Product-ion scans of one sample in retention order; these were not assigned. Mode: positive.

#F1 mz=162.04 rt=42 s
# low, <5%
55.932,58.941,85.945
# mid, 5-25%
70.066,89.938,98.960,99.967,102.939,116.068,126.974,134.065
# high, 25-60%
57.934,116.072
# top, >60%
73.029

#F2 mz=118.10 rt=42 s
# low, <5%
58.943,59.929,76.927,98.959
# mid, 5-25%
99.969
# high, 25-60%
55.934,59.073,71.928,89.940
# top, >60%
58.065,72.936

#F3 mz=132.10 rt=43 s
# low, <5%
62.928
# mid, 5-25%
55.934,71.928,72.935,73.936,89.940,90.942,113.955
# top, >60%
90.903

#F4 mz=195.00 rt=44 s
# top, >60%
121.069

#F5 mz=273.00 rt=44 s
# top, >60%
185.055

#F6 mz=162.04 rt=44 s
# low, <5%
70.068,99.971,102.928,115.959
# mid, 5-25%
55.934,56.940,57.932,58.942,70.063,72.936,116.071,143.959
# high, 25-60%
98.962
# top, >60%
73.027

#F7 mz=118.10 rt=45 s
# low, <5%
56.944,98.960,99.970
# mid, 5-25%
57.935,59.072
# high, 25-60%
55.934,71.929,89.938
# top, >60%
58.065,72.937

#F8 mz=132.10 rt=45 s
# low, <5%
56.934,62.928,90.936,93.036,113.951,113.964
# mid, 5-25%
55.934,71.929,72.935,73.937,89.940
# top, >60%
90.902

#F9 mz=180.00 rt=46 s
# top, >60%
56.967

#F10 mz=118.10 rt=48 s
# low, <5%
56.049,58.941,72.079,76.928
# mid, 5-25%
55.933,57.934,58.945,71.927,89.938,98.960
# high, 25-60%
59.072
# top, >60%
58.064,72.936

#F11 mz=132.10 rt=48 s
# low, <5%
56.933,62.928,67.933,71.929,71.934,89.940,90.944,103.963
# mid, 5-25%
55.934,72.935,73.937,113.960
# top, >60%
90.903

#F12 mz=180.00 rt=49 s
# top, >60%
180.102

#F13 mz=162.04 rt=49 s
# low, <5%
55.932,55.939,97.971,98.931,133.906
# mid, 5-25%
56.941,57.938,58.944,70.067,74.933,82.011,85.946,98.964,99.961,99.968,102.939,116.069,120.951
# top, >60%
73.028

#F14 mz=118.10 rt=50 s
# low, <5%
56.048,56.941,57.935,82.010,99.981
# mid, 5-25%
55.934,58.952,59.073,71.929,72.081,89.940
# high, 25-60%
58.065
# top, >60%
72.936

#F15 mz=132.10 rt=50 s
# low, <5%
62.927,89.949,90.941,114.089
# mid, 5-25%
55.934,71.929,72.935,73.938,89.938
# top, >60%
90.903

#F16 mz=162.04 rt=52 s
# low, <5%
55.938,69.980,87.992,127.970,143.969
# mid, 5-25%
56.942,57.937,58.944,70.066,98.960,99.969,130.953,148.963
# high, 25-60%
82.014,102.945,116.070
# top, >60%
73.027

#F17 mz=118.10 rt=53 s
# low, <5%
56.938,56.945,57.930,57.936,69.936,98.960,99.941,99.967
# mid, 5-25%
55.934,82.012,89.940,99.978
# high, 25-60%
58.952,59.073,71.928
# top, >60%
58.064,72.937

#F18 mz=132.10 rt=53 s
# low, <5%
56.937,61.928
# mid, 5-25%
55.935,70.980,71.932,73.936,89.939,90.938
# high, 25-60%
72.937
# top, >60%
90.903

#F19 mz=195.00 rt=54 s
# top, >60%
163.070

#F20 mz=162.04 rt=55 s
# mid, 5-25%
58.941,84.082,116.067,116.074
# high, 25-60%
70.067
# top, >60%
73.028

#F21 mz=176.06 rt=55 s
# top, >60%
176.068

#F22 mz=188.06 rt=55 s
# top, >60%
55.933

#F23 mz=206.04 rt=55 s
# top, >60%
90.973

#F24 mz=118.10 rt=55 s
# mid, 5-25%
55.936,71.929,89.938
# high, 25-60%
59.072
# top, >60%
58.065,72.937

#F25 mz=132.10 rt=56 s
# mid, 5-25%
71.932
# high, 25-60%
84.090
# top, >60%
73.940,86.092

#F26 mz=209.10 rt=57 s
# top, >60%
90.976

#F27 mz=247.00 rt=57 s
# high, 25-60%
247.053,247.107,247.142
# top, >60%
246.932,247.030,247.064,247.085

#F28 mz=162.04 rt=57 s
# top, >60%
73.026

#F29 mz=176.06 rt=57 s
# top, >60%
176.126

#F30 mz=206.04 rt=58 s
# top, >60%
90.979

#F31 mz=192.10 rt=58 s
# top, >60%
192.081

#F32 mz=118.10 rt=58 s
# mid, 5-25%
89.938
# top, >60%
58.063

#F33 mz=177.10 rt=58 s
# low, <5%
177.019,177.083
# top, >60%
177.060

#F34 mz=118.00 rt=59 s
# top, >60%
58.063

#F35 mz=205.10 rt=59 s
# top, >60%
90.976

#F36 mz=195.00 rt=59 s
# top, >60%
80.947

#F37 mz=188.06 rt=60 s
# top, >60%
120.005

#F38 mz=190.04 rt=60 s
# top, >60%
190.161

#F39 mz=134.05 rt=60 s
# top, >60%
71.067

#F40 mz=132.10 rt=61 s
# top, >60%
90.901

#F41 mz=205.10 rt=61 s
# mid, 5-25%
204.439
# top, >60%
205.055,205.092

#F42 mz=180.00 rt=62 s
# mid, 5-25%
180.086
# top, >60%
180.069

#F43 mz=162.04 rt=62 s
# mid, 5-25%
57.030,58.064,68.054,102.093
# high, 25-60%
103.038
# top, >60%
60.078,85.027

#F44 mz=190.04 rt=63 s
# top, >60%
84.080

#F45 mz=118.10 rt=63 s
# low, <5%
56.050
# high, 25-60%
59.072
# top, >60%
58.065

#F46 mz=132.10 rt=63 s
# low, <5%
60.044,84.079
# mid, 5-25%
58.065,84.041
# high, 25-60%
132.099
# top, >60%
68.048,86.059

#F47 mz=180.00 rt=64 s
# top, >60%
180.069

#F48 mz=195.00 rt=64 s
# mid, 5-25%
58.066,59.068
# high, 25-60%
119.093
# top, >60%
120.089,194.999

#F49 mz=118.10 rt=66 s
# low, <5%
56.049
# high, 25-60%
59.072
# top, >60%
58.065

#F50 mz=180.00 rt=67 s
# top, >60%
145.051

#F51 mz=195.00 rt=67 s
# low, <5%
81.029,120.054
# mid, 5-25%
58.068
# high, 25-60%
195.004
# top, >60%
118.090,120.092

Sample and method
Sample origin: Mus musculus
MS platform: ABI Sciex 5600 TripleTOF
Study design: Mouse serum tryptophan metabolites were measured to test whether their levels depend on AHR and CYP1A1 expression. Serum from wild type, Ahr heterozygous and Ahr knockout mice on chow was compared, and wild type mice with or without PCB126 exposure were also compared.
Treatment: none (chow diet)
Genotype: wild type
Material: serum
Sample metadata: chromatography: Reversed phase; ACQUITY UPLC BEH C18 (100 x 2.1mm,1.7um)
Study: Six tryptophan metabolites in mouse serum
